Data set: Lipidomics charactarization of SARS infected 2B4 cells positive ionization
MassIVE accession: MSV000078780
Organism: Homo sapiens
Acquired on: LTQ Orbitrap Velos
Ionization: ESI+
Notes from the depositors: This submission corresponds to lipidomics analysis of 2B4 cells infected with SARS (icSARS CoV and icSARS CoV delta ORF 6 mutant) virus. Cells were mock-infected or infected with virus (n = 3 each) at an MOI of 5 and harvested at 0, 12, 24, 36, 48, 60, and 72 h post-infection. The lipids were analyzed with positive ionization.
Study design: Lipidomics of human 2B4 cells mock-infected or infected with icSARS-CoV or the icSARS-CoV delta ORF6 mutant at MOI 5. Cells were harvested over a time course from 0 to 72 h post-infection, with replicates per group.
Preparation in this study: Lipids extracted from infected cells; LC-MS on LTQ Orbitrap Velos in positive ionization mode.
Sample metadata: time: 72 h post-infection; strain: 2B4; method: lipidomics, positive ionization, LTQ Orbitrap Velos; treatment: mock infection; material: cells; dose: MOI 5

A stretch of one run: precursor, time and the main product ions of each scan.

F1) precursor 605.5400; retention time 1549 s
++++ (> 70 %):
265.2168	266.2182
+++ (30–70 %):
322.2643
++ (10–30 %):
247.1995	248.1982	267.2189	321.2719	323.2470	530.5126	531.5171
+ (≤ 10 %):
135.0459	149.0789	151.0866	163.0967

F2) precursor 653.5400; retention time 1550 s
++++ (> 70 %):
341.2884	342.2813
++ (10–30 %):
159.0603	171.0429	185.0701	201.1048	213.1134	265.1877	267.1933	339.2646	343.2456	367.2572	368.2421	371.2802

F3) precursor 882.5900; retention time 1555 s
++++ (> 70 %):
864.6515
++ (10–30 %):
183.9851	283.0745	286.7457	622.5239	623.5653	846.5559	865.7342
+ (≤ 10 %):
227.2364	506.4273	577.5638	673.5619	697.4307	847.6157

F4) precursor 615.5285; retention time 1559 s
++++ (> 70 %):
607.0806	615.5377
+++ (30–70 %):
345.2375
++ (10–30 %):
253.1805	271.1991	289.1916	313.2397	327.2178	339.2621	359.2626	541.4643	559.3696	597.3491	598.3456

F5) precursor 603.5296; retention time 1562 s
++++ (> 70 %):
603.5386
+++ (30–70 %):
265.2020
++ (10–30 %):
247.1834	321.2347	529.4921
+ (≤ 10 %):
135.0392	149.0770	151.0771	163.1654	266.2043	291.2013	347.2356	547.5436

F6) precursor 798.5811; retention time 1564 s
++++ (> 70 %):
613.5120
+++ (30–70 %):
780.5480
++ (10–30 %):
459.2443	460.2125	599.6337	657.5380
+ (≤ 10 %):
184.0681	392.4021	407.3059	435.2987	762.5203	781.5690

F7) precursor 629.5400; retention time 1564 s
++++ (> 70 %):
342.3178
+++ (30–70 %):
341.3381	343.3071
+ (≤ 10 %):
203.1718	269.2300	270.2440	344.2769

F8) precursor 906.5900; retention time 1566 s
++++ (> 70 %):
888.7025	889.7174
++ (10–30 %):
184.0280	282.9383	425.2496	622.4318	627.7311	645.4694	647.7900	650.4470	763.5153	846.6973	860.6324	870.6237

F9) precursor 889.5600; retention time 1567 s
++++ (> 70 %):
629.5602
++ (10–30 %):
627.5237	628.5555	871.5645
+ (≤ 10 %):
342.2744	343.2611

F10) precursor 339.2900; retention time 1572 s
++++ (> 70 %):
265.2051
+++ (30–70 %):
247.1856
++ (10–30 %):
81.0697	95.0798	97.1047	109.0741	121.0646	135.0825	149.0794	163.0979	283.1467	321.2651
+ (≤ 10 %):
83.1037	177.1420

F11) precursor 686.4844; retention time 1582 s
++++ (> 70 %):
228.1435
+++ (30–70 %):
669.5200
++ (10–30 %):
403.2254	459.2876
+ (≤ 10 %):
175.0975	193.1322	211.1487	228.8322	347.1671	613.4155	668.7789

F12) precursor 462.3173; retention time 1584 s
++++ (> 70 %):
289.1812	445.2765
+++ (30–70 %):
333.1098	389.1608	444.4610
++ (10–30 %):
225.1344	388.2050	406.2798	424.2961	427.3039	447.2749
+ (≤ 10 %):
233.2126	312.3029	426.3300
